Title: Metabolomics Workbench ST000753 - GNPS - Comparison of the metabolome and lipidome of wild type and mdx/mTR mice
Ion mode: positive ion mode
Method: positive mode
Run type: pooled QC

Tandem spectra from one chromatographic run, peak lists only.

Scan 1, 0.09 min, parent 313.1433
strong (>30%): 91.0524 149.0181 205.0797
weak (<5%): 59.0609 121.0275 181.0775 239.0669 271.9306 296.1835 296.2049

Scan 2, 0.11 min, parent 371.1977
strong (>30%): 59.0626 371.2002
medium (5-30%): 129.0530 259.1828 268.9772
weak (<5%): 88.1132 111.0428 147.0667 241.1788 355.2281

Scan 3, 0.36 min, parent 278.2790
strong (>30%): 149.0187 205.0781 243.1150 261.1242
medium (5-30%): 158.0068 171.0940 225.1011 225.1398 261.1595 261.2336

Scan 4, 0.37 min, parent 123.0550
strong (>30%): 80.0481 123.0517
medium (5-30%): 53.0397 78.0325
weak (<5%): 51.0247 79.0406 96.0416 106.0260

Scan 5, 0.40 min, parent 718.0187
strong (>30%): 136.9395 201.9329 234.9169 292.8733 316.9214 332.8951 357.8706 521.8695 537.8636 619.8444

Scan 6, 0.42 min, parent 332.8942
strong (>30%): 136.9398 234.9170
medium (5-30%): 332.8940

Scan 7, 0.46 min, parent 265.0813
strong (>30%): 166.9498 265.0804
medium (5-30%): 107.0859 135.0806 138.9743 149.0235 220.9755
weak (<5%): 91.0604 136.9436 204.9981

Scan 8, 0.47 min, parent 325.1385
strong (>30%): 325.1406
medium (5-30%): 160.9050 226.9898
weak (<5%): 136.9394 166.9477 242.0438 243.0785 264.9199 293.1028 293.1288

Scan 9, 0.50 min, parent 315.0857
strong (>30%): 315.0857
medium (5-30%): 59.0629 297.2371
weak (<5%): 227.1120 255.1148 265.1759 269.1464 280.1922 283.1191 298.1935

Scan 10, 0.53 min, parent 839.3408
strong (>30%): 425.1367 453.1675
medium (5-30%): 839.3413

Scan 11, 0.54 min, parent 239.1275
strong (>30%): 105.0346 163.0753
medium (5-30%): 59.0521 77.0399 239.1269
weak (<5%): 117.0914 119.0873 137.0948

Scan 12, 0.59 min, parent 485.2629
strong (>30%): 71.0620 485.2661
medium (5-30%): 425.1341
weak (<5%): 185.0098 219.0326 245.0442 283.1819 284.1819 468.3596 483.7009
